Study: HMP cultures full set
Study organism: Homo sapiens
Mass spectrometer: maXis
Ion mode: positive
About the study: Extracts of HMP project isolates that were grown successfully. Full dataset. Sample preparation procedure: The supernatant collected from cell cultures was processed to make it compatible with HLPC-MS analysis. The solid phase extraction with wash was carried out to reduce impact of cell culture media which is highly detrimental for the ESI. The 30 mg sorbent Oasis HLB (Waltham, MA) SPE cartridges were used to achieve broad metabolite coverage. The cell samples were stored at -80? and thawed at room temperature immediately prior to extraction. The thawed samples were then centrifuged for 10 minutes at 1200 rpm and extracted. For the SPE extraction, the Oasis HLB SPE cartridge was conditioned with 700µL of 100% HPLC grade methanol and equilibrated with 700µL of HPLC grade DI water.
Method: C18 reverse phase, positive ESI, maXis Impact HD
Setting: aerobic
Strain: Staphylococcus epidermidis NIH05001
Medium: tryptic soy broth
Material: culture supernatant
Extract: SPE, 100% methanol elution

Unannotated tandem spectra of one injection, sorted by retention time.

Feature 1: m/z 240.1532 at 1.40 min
83.0522   6,
86.0894   100,
87.0908   7,
98.0522   7,
110.0663   38,
111.0657   4,
116.0628   6,
129.0931   3,
138.0616   6,
156.0726   87,
157.0717   6,
162.1004   6,
166.0588   12,
190.0638   5,
192.1289   4,
193.1212   4,
199.1805   13,
207.0919   4,
211.1458   3,
227.1732   4,
235.1176   28,
236.1207   4

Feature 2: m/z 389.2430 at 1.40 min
86.0893   100,
120.0616   21,
129.0975   39,
130.0459   16,
147.0738   14,
157.0947   31,
159.0867   14,
171.1111   62,
201.1228   12,
219.1327   43,
225.1608   14,
229.1556   56,
230.1452   14,
242.1862   16,
244.1287   57,
245.1311   22,
258.1441   17,
270.1820   59,
276.1573   13,
355.1880   11,
371.2330   11,
389.2425   37

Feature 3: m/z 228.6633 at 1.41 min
84.0742   66,
85.0766   5,
86.0902   50,
87.0924   4,
101.1017   11,
112.0714   2,
116.0656   100,
117.0689   6,
127.0833   3,
129.0978   68,
130.1004   5,
138.1251   5,
159.0894   1,
183.1479   12,
184.1516   2,
197.1647   15,
198.1656   4,
200.1780   4,
201.1772   1,
210.1585   4,
211.1445   11,
227.1045   2

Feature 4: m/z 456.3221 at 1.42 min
84.0742   37,
86.0903   9,
101.1012   12,
116.0658   21,
129.0985   37,
138.1252   5,
183.1466   9,
197.1647   21,
210.1579   7,
215.1387   6,
217.1187   49,
228.1686   7,
229.1556   41,
230.1578   6,
244.1304   12,
313.2613   7,
323.2468   7,
324.2326   5,
327.1187   4,
341.2572   48,
342.2612   10,
456.3222   100

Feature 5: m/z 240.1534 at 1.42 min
82.0575   4,
83.0506   6,
84.0367   8,
86.0893   100,
95.0559   6,
110.0671   71,
112.0921   4,
120.0557   3,
129.0885   5,
156.0746   58,
157.0805   4,
166.0349   4,
166.0617   9,
193.0902   4,
199.1828   8,
207.1225   4,
210.1385   4,
211.1452   7,
214.1346   4,
214.7490   3,
223.1661   4,
235.1157   18

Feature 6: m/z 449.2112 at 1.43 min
104.0476   100,
105.0496   5,
112.0708   6,
116.0661   60,
130.0827   35,
141.0631   10,
157.0956   9,
175.1058   24,
183.1486   5,
185.0914   66,
203.1023   53,
244.1270   5,
247.1123   87,
248.1142   8,
261.1247   5,
272.1102   5,
316.1354   78,
317.1395   9,
318.1678   6,
334.1466   13,
431.1990   5,
449.2117   9

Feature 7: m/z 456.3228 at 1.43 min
84.0737   44,
86.0899   12,
101.1031   7,
116.0673   11,
129.0982   29,
136.0724   4,
138.1259   4,
183.1478   11,
197.1656   17,
215.1386   6,
217.1192   32,
228.1718   8,
229.1551   42,
244.1287   10,
245.1150   4,
261.1300   4,
313.2603   6,
323.2434   7,
324.2326   4,
341.2591   47,
342.2589   4,
456.3229   100

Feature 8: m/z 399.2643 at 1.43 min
84.0369   2,
86.0906   10,
107.0421   1,
110.0641   1,
120.0748   1,
147.0732   2,
185.1641   11,
187.1064   100,
188.1097   8,
213.1222   1,
213.1613   7,
214.1638   1,
217.1194   5,
229.1555   5,
244.1319   2,
300.1971   2,
356.6887   2,
380.7017   1

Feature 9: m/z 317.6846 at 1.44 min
84.0380   15,
84.0747   34,
91.0478   15,
102.0497   8,
116.0663   8,
119.0449   18,
129.0986   58,
130.0457   18,
136.0725   100,
137.0758   7,
147.0404   8,
147.0741   19,
173.1274   7,
227.1035   26,
244.1295   56,
244.1668   11,
245.1342   7,
256.1671   10,
286.1692   14,
292.1677   17,
300.1728   8,
309.1729   6

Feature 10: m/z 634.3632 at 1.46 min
84.0741   8,
86.0896   4,
129.0990   34,
130.0477   6,
136.0726   15,
147.0735   21,
181.0973   4,
227.1026   6,
244.1302   98,
245.1340   10,
256.1668   9,
292.1674   8,
300.1589   3,
343.2014   12,
344.1878   11,
345.1889   3,
391.2385   17,
392.2400   3,
399.2309   2,
631.3045   4,
632.3323   2,
634.3635   100

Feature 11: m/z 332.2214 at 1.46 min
84.0384   3,
86.0897   20,
101.0641   3,
110.0670   2,
129.0973   2,
130.0603   2,
141.0973   2,
142.1212   4,
143.1149   3,
167.0806   2,
187.1430   100,
188.0674   3,
188.1472   6,
205.1002   3,
211.1075   3,
215.1401   19,
216.1431   2,
231.1720   3,
267.1422   3,
270.1241   2,
312.1637   3,
316.1320   4

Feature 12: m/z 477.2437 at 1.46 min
86.0891   3,
110.0689   2,
113.0650   2,
124.0357   2,
136.0723   2,
150.0515   11,
151.0599   15,
157.0946   12,
168.0646   11,
205.0629   2,
214.0543   18,
215.0561   3,
229.1164   3,
229.1558   100,
230.1151   5,
230.1581   10,
231.1641   2,
249.0915   40,
250.0940   3,
376.1983   3,
413.2458   5,
477.2458   8

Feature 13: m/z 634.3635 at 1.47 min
84.0742   7,
129.0990   35,
130.0466   7,
136.0725   12,
147.0746   21,
210.1615   3,
227.1030   6,
244.1307   98,
245.1329   13,
247.1434   3,
256.1677   8,
275.1420   4,
292.1682   10,
300.1582   3,
343.2004   11,
344.1872   5,
373.2288   2,
391.2381   19,
392.2430   3,
399.2282   2,
631.3080   2,
634.3624   100

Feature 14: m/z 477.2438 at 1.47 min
84.0360   3,
86.0909   4,
124.0362   3,
150.0521   8,
151.0604   18,
157.0945   12,
168.0618   9,
169.0683   2,
205.0657   2,
214.0542   22,
215.0574   3,
229.1558   100,
230.1140   8,
230.1573   9,
244.1269   2,
249.0910   39,
250.0944   3,
251.0918   2,
376.1959   2,
413.2447   4,
474.2660   2,
477.2466   10

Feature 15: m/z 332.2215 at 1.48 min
84.0369   6,
84.0754   5,
86.0906   30,
101.0650   7,
102.0477   5,
110.0649   3,
118.0804   4,
120.0754   3,
130.0625   3,
132.0875   3,
141.0965   3,
142.1188   13,
169.1310   4,
187.1440   100,
188.0706   5,
188.1445   12,
213.0884   4,
215.1377   29,
216.1384   3,
267.1432   6,
312.1569   5,
330.2061   3

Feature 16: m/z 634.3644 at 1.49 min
84.0742   8,
129.0988   36,
130.0467   6,
136.0732   14,
147.0738   18,
181.0971   2,
210.1604   4,
227.1031   5,
227.1392   3,
244.1307   93,
245.1334   11,
256.1679   8,
292.1687   9,
300.1563   3,
343.2014   11,
344.1883   7,
373.2262   2,
391.2383   15,
392.2416   3,
399.2278   3,
631.2981   3,
634.3646   100

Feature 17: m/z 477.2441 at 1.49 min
124.0348   3,
136.0730   2,
150.0530   8,
151.0598   14,
157.0950   12,
167.0777   2,
168.0642   15,
185.0909   3,
188.0369   3,
205.0634   3,
214.0532   20,
215.0556   2,
229.1559   100,
230.1134   4,
230.1591   11,
244.1331   2,
249.0914   42,
250.0985   2,
357.1787   2,
376.1930   3,
413.2418   4,
477.2443   9

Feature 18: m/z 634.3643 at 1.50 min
84.0750   7,
86.0902   2,
129.0985   36,
130.0470   6,
136.0729   11,
147.0743   22,
181.0963   3,
210.1601   3,
227.1054   6,
244.1313   97,
245.1324   10,
256.1670   10,
275.1421   3,
292.1680   12,
300.1586   2,
343.2027   11,
344.1896   6,
373.2292   2,
391.2388   16,
392.2388   4,
631.3008   2,
634.3648   100

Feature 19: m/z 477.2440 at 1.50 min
86.0899   3,
113.0666   2,
124.0356   2,
150.0521   11,
151.0607   11,
157.0950   12,
168.0644   11,
185.0896   2,
188.0359   2,
205.0681   2,
214.0539   19,
215.0562   2,
229.1557   100,
230.1149   4,
230.1594   9,
244.1299   2,
249.0924   46,
250.0962   4,
283.1090   3,
376.1973   3,
413.2431   4,
477.2445   7

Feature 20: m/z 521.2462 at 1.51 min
107.0441   9,
113.0672   1,
136.0730   24,
137.0744   2,
147.0417   2,
154.0708   5,
155.0793   10,
188.1060   1,
233.1300   4,
261.1255   100,
262.1291   15,
263.1342   2,
341.2220   1

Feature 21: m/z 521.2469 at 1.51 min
107.0442   5,
136.0726   18,
137.0764   2,
147.0426   2,
154.0710   5,
155.0791   7,
233.1297   3,
261.1256   100,
262.1286   14,
263.1342   2

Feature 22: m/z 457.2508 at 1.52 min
107.0425   4,
110.0666   2,
113.0670   1,
116.0660   2,
124.1089   2,
129.0976   4,
136.0735   15,
147.0420   1,
154.0710   5,
155.0794   6,
156.0782   1,
169.1322   3,
188.1093   1,
197.1283   55,
198.1307   6,
233.1313   4,
261.1257   100,
262.1284   14,
263.1343   2,
341.2594   2,
360.6933   8,
361.1938   2

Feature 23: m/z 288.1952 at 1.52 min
75.0472   5,
84.0378   6,
86.0891   41,
87.0951   3,
106.0457   2,
116.0693   7,
117.0715   3,
118.0820   7,
120.0765   8,
120.0924   3,
129.0994   5,
143.0880   6,
143.1154   100,
144.1166   9,
171.1132   22,
172.1125   3,
204.0557   3,
205.1004   4,
212.1389   3,
234.1424   3,
245.1231   3,
257.1453   7

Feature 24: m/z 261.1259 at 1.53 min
91.0487   1,
98.0545   4,
107.0448   16,
108.0481   1,
113.0661   3,
116.0652   1,
119.0449   2,
120.0758   1,
136.0727   33,
137.0762   3,
147.0422   2,
153.0649   1,
154.0721   8,
155.0798   8,
156.0810   1,
188.1067   1,
233.1292   5,
244.1657   1,
261.1260   100

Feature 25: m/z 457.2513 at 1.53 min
84.0392   1,
84.0727   1,
86.0909   1,
98.0552   2,
107.0445   6,
124.1091   2,
129.1000   1,
136.0732   18,
137.0773   1,
153.0637   1,
154.0722   6,
155.0792   6,
169.1311   3,
197.1285   53,
198.1324   6,
229.1597   2,
233.1304   2,
261.1256   100,
262.1291   14,
263.1313   1,
360.6926   5,
361.1948   2

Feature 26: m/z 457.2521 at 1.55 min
84.0734   1,
86.0903   1,
107.0450   6,
116.0673   1,
124.1065   1,
136.0727   23,
137.0757   2,
147.0414   1,
154.0713   6,
155.0791   7,
169.1321   4,
188.1107   1,
197.1290   50,
198.1325   5,
229.1552   1,
233.1308   3,
261.1257   100,
262.1277   13,
263.1306   1,
360.6909   8,
361.1982   3

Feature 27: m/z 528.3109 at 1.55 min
86.0904   9,
183.1485   51,
184.1517   5,
199.1079   7,
211.1455   22,
217.1199   81,
218.1216   9,
244.1306   5,
244.1686   5,
261.1273   4,
265.1580   7,
268.1683   3,
300.1586   4,
312.1959   74,
313.1971   13,
318.1703   55,
319.1763   11,
341.2239   17,
510.3035   9,
525.3470   9,
526.3463   4,
528.3100   100

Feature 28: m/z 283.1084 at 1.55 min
84.0349   12,
110.0644   35,
116.0644   40,
129.1010   12,
136.0769   13,
154.0732   16,
155.1149   12,
158.1103   14,
164.0996   12,
169.1370   12,
171.1272   16,
181.0527   11,
197.1301   45,
205.1440   14,
220.1218   13,
227.1122   15,
240.1542   13,
243.1179   14,
259.0159   13,
259.2546   12,
267.1357   22,
283.1071   100

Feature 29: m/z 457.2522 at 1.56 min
84.0735   1,
86.0910   1,
98.0551   1,
107.0445   7,
110.0670   1,
113.0678   2,
136.0735   19,
137.0751   1,
147.0431   1,
154.0726   6,
155.0800   8,
169.1333   4,
188.1077   1,
197.1297   45,
198.1311   4,
233.1315   3,
244.1353   1,
261.1265   100,
262.1301   11,
263.1324   1,
360.6938   8,
361.1950   4

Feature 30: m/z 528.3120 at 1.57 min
86.0907   13,
171.1124   8,
181.0951   5,
183.1491   62,
184.1534   9,
199.1065   6,
211.1447   40,
217.1197   87,
218.1222   11,
244.1682   8,
265.1579   7,
268.1690   7,
300.1568   5,
312.1967   89,
313.2002   15,
318.1712   75,
319.1728   8,
341.2234   16,
365.2265   5,
510.3022   15,
525.3486   4,
528.3110   100

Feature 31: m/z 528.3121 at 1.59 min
86.0910   12,
183.1498   63,
184.1545   5,
211.1463   29,
217.1203   94,
218.1225   10,
229.1572   6,
244.1315   5,
244.1694   9,
268.1659   4,
294.1859   4,
312.1972   90,
313.1992   9,
318.1718   55,
319.1715   10,
341.2231   20,
342.2233   4,
360.6975   5,
510.2975   9,
525.3459   9,
526.3476   6,
528.3122   100

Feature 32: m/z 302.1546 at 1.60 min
84.0753   2,
86.0915   4,
115.0812   1,
116.0668   7,
118.0597   2,
125.0688   3,
130.0624   4,
143.0690   1,
144.0770   1,
146.0581   3,
157.1343   6,
159.0887   4,
170.0557   1,
187.0842   1,
188.0705   17,
189.0768   3,
197.1295   2,
205.0995   27,
206.0990   3,
256.1523   1,
261.1274   1,
302.1544   100

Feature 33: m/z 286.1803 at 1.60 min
84.0407   5,
84.0731   6,
86.0905   48,
110.0686   9,
116.0670   100,
117.0688   7,
120.0775   7,
129.1001   31,
130.0648   6,
132.1019   4,
143.1167   50,
144.0782   3,
144.1198   7,
156.0762   3,
157.0963   15,
159.0912   4,
171.1105   18,
173.1322   3,
212.1385   4,
217.1383   3,
245.1324   3,
257.1478   11

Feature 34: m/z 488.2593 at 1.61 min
84.0411   9,
84.0743   8,
86.0909   9,
110.0676   10,
116.0658   12,
120.0775   61,
126.0499   14,
129.1006   12,
147.0739   18,
215.1369   7,
217.1360   35,
229.1564   7,
231.1123   7,
244.1325   76,
245.1321   100,
246.1318   14,
274.1399   7,
341.1880   66,
342.1887   11,
360.6922   92,
361.1943   26,
488.2578   83

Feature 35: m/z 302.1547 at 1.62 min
84.0385   1,
84.0754   1,
86.0904   9,
115.0826   1,
116.0668   8,
118.0628   1,
120.0785   1,
125.0684   1,
130.0616   1,
142.0610   1,
146.0585   3,
157.1321   13,
159.0895   3,
170.0548   1,
185.1282   3,
188.0711   14,
189.0760   2,
205.0982   24,
206.1029   3,
256.1476   2,
278.1378   1,
302.1552   100

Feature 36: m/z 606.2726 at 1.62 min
86.0904   17,
102.0504   27,
132.0967   19,
140.0691   40,
181.0610   23,
197.1273   18,
199.0715   23,
203.1041   100,
217.0830   42,
227.0697   18,
231.0982   60,
243.1375   22,
245.0798   88,
346.1301   68,
358.1684   21,
376.1776   53,
377.1808   14,
447.1790   18,
475.1769   91,
476.1755   21,
588.2612   26,
606.2729   88

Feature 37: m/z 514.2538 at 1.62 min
84.0377   2,
86.0896   2,
112.0833   2,
115.0830   3,
116.0664   3,
120.0804   1,
129.0998   2,
140.0798   5,
155.0795   1,
158.0912   7,
158.1156   2,
167.0812   18,
168.0831   3,
175.1250   2,
199.1065   1,
213.1186   1,
244.1347   1,
255.1469   10,
272.1691   2,
302.1540   2,
344.1838   2,
514.2543   100

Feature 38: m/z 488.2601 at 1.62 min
84.0371   6,
86.0912   15,
116.0665   9,
120.0763   37,
129.0999   13,
130.0466   11,
147.0751   29,
201.1226   7,
217.1349   72,
218.1386   8,
227.1085   9,
228.1403   7,
229.1574   14,
244.1320   90,
245.1308   94,
246.1368   21,
274.1414   13,
341.1856   77,
342.1888   16,
360.6920   50,
361.1933   12,
488.2596   100

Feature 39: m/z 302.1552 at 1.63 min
84.0402   1,
86.0904   21,
116.0672   8,
118.0632   3,
118.0806   1,
125.0691   2,
130.0616   1,
146.0588   4,
157.1327   37,
158.1357   5,
159.0915   3,
185.1289   15,
188.0707   16,
189.0725   1,
203.1058   2,
205.0987   21,
206.1029   4,
231.1014   2,
231.1722   3,
256.1476   3,
284.1407   1,
302.1548   100

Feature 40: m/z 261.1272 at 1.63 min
84.0719   7,
86.0907   27,
98.0556   16,
103.0503   8,
107.0450   33,
113.0700   9,
116.0668   56,
119.0485   7,
120.0771   53,
130.0869   6,
136.0730   72,
137.0747   6,
147.0462   7,
147.1139   6,
154.0729   7,
155.0827   19,
156.0757   9,
157.1302   7,
219.1088   7,
233.1277   9,
244.1672   13,
261.1270   100

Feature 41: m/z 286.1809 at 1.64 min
82.0597   3,
84.0388   11,
84.0753   6,
86.0907   44,
106.0439   10,
110.0665   22,
111.0646   4,
111.0867   3,
116.0671   100,
120.0778   14,
129.1029   5,
130.0453   3,
143.1152   47,
144.1219   4,
166.0633   3,
171.1136   9,
175.1272   4,
234.1449   9,
236.1222   3,
245.1362   8,
248.1444   4,
257.1486   9

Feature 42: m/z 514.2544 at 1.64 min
84.0377   3,
86.0908   2,
102.0506   3,
104.0477   2,
112.0841   2,
115.0839   4,
116.0665   2,
122.0562   1,
140.0798   4,
158.0897   3,
167.0817   12,
168.0860   1,
175.1187   5,
195.1151   1,
213.1233   1,
230.1524   1,
231.0999   2,
255.1496   8,
256.1522   3,
302.1411   1,
344.1874   2,
514.2538   100

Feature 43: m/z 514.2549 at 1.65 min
84.0380   3,
86.0900   3,
102.0518   2,
110.0672   2,
112.0846   2,
115.0844   2,
116.0673   2,
130.0939   2,
136.0755   1,
140.0793   2,
158.0925   3,
167.0792   12,
168.0835   2,
169.0938   2,
175.1182   5,
215.0855   2,
231.1013   2,
255.1493   11,
272.1747   4,
302.1387   2,
344.1811   3,
514.2535   100

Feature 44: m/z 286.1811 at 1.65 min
84.0379   9,
84.0746   6,
86.0909   40,
101.1041   4,
106.0457   6,
110.0688   8,
116.0673   100,
117.0717   14,
120.0775   7,
126.0493   3,
143.1148   40,
144.1198   8,
153.0668   5,
166.0591   4,
171.1125   11,
199.0735   5,
208.1098   4,
217.0821   3,
217.1354   5,
226.1225   4,
245.1279   4,
257.1466   6

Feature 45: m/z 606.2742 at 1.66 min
84.0382   12,
102.0504   12,
140.0684   17,
181.0613   11,
185.0916   9,
199.0734   9,
203.1048   62,
217.0841   27,
231.1007   67,
243.1378   19,
245.0801   84,
261.1490   11,
346.1311   74,
358.1693   16,
376.1788   66,
377.1818   10,
447.1803   20,
457.1677   14,
475.1773   100,
476.1800   20,
588.2625   21,
606.2739   99

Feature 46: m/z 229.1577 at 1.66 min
84.0761   8,
86.0915   6,
116.0689   5,
120.0509   5,
127.0834   10,
129.1012   14,
130.0638   13,
135.0820   5,
143.0725   11,
144.0766   17,
154.0653   5,
158.0950   50,
161.0684   5,
167.0697   8,
173.0527   5,
181.1306   5,
184.1539   7,
194.1187   5,
199.0880   5,
202.0078   5,
214.0839   18,
229.1582   100

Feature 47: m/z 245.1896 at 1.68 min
84.0339   7,
85.0750   4,
86.0910   100,
87.0952   8,
110.0611   3,
120.0782   13,
130.0484   11,
130.0619   12,
132.0983   12,
142.0637   3,
147.1125   3,
154.8587   3,
173.0562   4,
181.1016   3,
199.1844   4,
213.1267   4,
217.1400   8,
227.1065   5,
227.1286   3,
228.1374   3,
237.0977   3,
245.1903   19

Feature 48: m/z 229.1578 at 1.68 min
84.0757   22,
86.0749   8,
86.0906   12,
87.0491   10,
101.1025   18,
118.0828   8,
124.0390   16,
129.0998   21,
130.0699   8,
132.0999   18,
141.0608   9,
143.0574   9,
158.0966   29,
163.0022   8,
170.0655   11,
170.1321   9,
181.1372   15,
210.0958   9,
211.1653   9,
218.1305   11,
219.1708   11,
229.1587   100

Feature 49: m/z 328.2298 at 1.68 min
84.0367   4,
86.0907   52,
87.0926   2,
110.0647   3,
115.0779   3,
116.0673   91,
117.0707   10,
120.0616   3,
120.0803   2,
129.0997   5,
130.0872   3,
141.1009   3,
183.1460   3,
185.1656   100,
186.1698   10,
187.1447   2,
211.1089   4,
213.1624   44,
214.1670   4,
229.1592   7,
244.1334   2,
312.1601   5

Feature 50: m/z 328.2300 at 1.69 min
84.0398   2,
84.0756   4,
86.0910   49,
87.0921   2,
110.0667   4,
112.0732   1,
114.0880   2,
115.0810   1,
116.0671   100,
117.0702   5,
120.0656   2,
129.1001   4,
185.1655   98,
186.1687   15,
195.1166   1,
211.1098   5,
213.1617   49,
214.1669   5,
215.1443   2,
229.1551   9,
318.1659   1,
326.2137   2

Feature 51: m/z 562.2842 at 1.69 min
86.0901   65,
134.0426   14,
142.1208   19,
173.1288   45,
187.1076   11,
187.1460   36,
197.1319   42,
201.1259   22,
213.1239   20,
215.1049   37,
215.1418   57,
245.1162   11,
249.0759   35,
296.2021   83,
297.2055   20,
314.2157   14,
348.1473   92,
349.1493   12,
429.2436   25,
449.1964   23,
544.2737   14,
562.2838   100

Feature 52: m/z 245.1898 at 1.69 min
84.0384   16,
86.0912   100,
87.0938   6,
98.0534   3,
103.0547   2,
118.0839   2,
119.0360   2,
120.0777   18,
129.0742   3,
130.0613   24,
131.0647   4,
132.0243   2,
132.0697   3,
132.1038   5,
142.0340   2,
147.1133   3,
154.0750   4,
158.0949   4,
169.0594   2,
199.1807   5,
217.1354   5,
245.1879   18

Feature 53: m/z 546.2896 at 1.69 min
84.0384   12,
86.0907   84,
102.0530   8,
130.0472   11,
141.0650   19,
147.0759   10,
148.0589   7,
159.0762   35,
185.1658   17,
187.0713   47,
213.1636   12,
215.1445   7,
244.1332   23,
247.1330   51,
272.1674   10,
300.1617   100,
301.1643   11,
360.2194   14,
371.2393   17,
399.2320   41,
400.2359   10,
546.2865   7

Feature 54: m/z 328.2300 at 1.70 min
84.0379   2,
84.0766   1,
86.0913   38,
87.0948   2,
110.0659   1,
116.0675   88,
117.0700   5,
120.0616   1,
129.0979   1,
157.1709   2,
185.1657   100,
186.1702   11,
211.1077   2,
213.1623   54,
214.1649   7,
229.1563   7,
312.1660   2,
318.1670   1

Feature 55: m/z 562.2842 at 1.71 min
86.0910   56,
134.0434   11,
173.1298   52,
187.1087   13,
187.1452   32,
197.1299   34,
201.1277   13,
213.1252   14,
215.1072   34,
215.1418   45,
216.1446   12,
249.0743   28,
296.2026   100,
314.2135   15,
316.1565   12,
348.1458   63,
349.1491   11,
429.2444   41,
430.2465   12,
449.1974   36,
544.2796   10,
562.2840   98

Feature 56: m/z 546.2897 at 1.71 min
84.0386   5,
86.0907   62,
130.0458   6,
141.0636   10,
148.0581   12,
159.0762   27,
185.1665   8,
187.0715   30,
213.1615   13,
229.1191   5,
244.1318   29,
245.1209   5,
247.1331   42,
272.1686   12,
300.1616   100,
301.1651   9,
360.2199   11,
371.2383   13,
373.1786   13,
399.2321   34,
400.2359   8,
546.2894   7

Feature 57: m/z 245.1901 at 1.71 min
84.0380   15,
84.0750   7,
86.0911   100,
87.0939   9,
91.0512   3,
93.0593   3,
102.0503   3,
115.0827   4,
116.0662   3,
120.0788   17,
130.0626   48,
131.0454   3,
131.0681   5,
132.0992   11,
180.1033   3,
188.0468   3,
195.1209   3,
199.1872   4,
219.1232   4,
227.1753   4,
228.0973   3,
245.1890   7

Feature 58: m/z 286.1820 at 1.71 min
84.0392   12,
84.0766   7,
86.0911   41,
88.0346   4,
106.0498   5,
110.0669   19,
111.0706   5,
115.0547   4,
116.0670   100,
117.0696   6,
120.0829   10,
129.1004   4,
136.0731   7,
138.0639   5,
143.1178   42,
156.0825   6,
171.1106   11,
199.0718   5,
211.1233   4,
217.0876   5,
227.1434   4,
245.1351   9

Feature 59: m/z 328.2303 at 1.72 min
84.0754   1,
86.0911   46,
87.0941   2,
110.0660   1,
116.0675   100,
117.0714   5,
129.1007   1,
141.1008   1,
183.1523   1,
185.1661   94,
186.1689   11,
211.1087   2,
213.1624   47,
214.1655   6,
215.1406   2,
229.1582   6,
312.1659   2,
328.2294   1

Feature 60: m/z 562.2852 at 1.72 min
86.0915   39,
134.0429   8,
142.1217   12,
148.0591   7,
173.1286   48,
187.1090   11,
187.1453   30,
197.1309   33,
201.1243   15,
213.1271   7,
215.1064   32,
215.1418   52,
249.0755   35,
296.2023   80,
297.2062   11,
314.2149   22,
316.1583   11,
330.1352   8,
348.1471   82,
429.2438   44,
449.1993   27,
562.2829   100

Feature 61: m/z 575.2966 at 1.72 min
98.0564   5,
116.0679   6,
120.0768   38,
126.0550   6,
130.0480   6,
195.1153   8,
198.1263   10,
199.0703   5,
201.1279   5,
216.1030   13,
217.0878   11,
217.1361   25,
226.1212   14,
234.1122   7,
245.1333   45,
246.1338   5,
331.1692   47,
332.1755   15,
428.2230   47,
429.2259   12,
470.2577   5,
575.2960   100

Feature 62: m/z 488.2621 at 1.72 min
84.0389   10,
86.0907   17,
98.0540   7,
102.0516   6,
110.0674   8,
120.0775   64,
126.0511   11,
129.1000   6,
130.0476   24,
147.0761   40,
148.0595   6,
217.1362   50,
227.1061   9,
229.1584   10,
244.1342   100,
245.1318   86,
246.1383   10,
247.1386   6,
262.1074   10,
341.1895   70,
342.1910   19,
488.2609   100

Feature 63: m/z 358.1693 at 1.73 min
84.0390   41,
84.0746   24,
86.0912   62,
87.0951   7,
88.0340   23,
102.0498   6,
110.0691   18,
116.0316   13,
116.0672   19,
120.0800   6,
129.0634   8,
129.1037   18,
134.0446   92,
135.0449   9,
156.0796   9,
197.1299   100,
198.1353   13,
217.1436   6,
225.1290   26,
226.1256   8,
243.1353   6,
247.1317   9
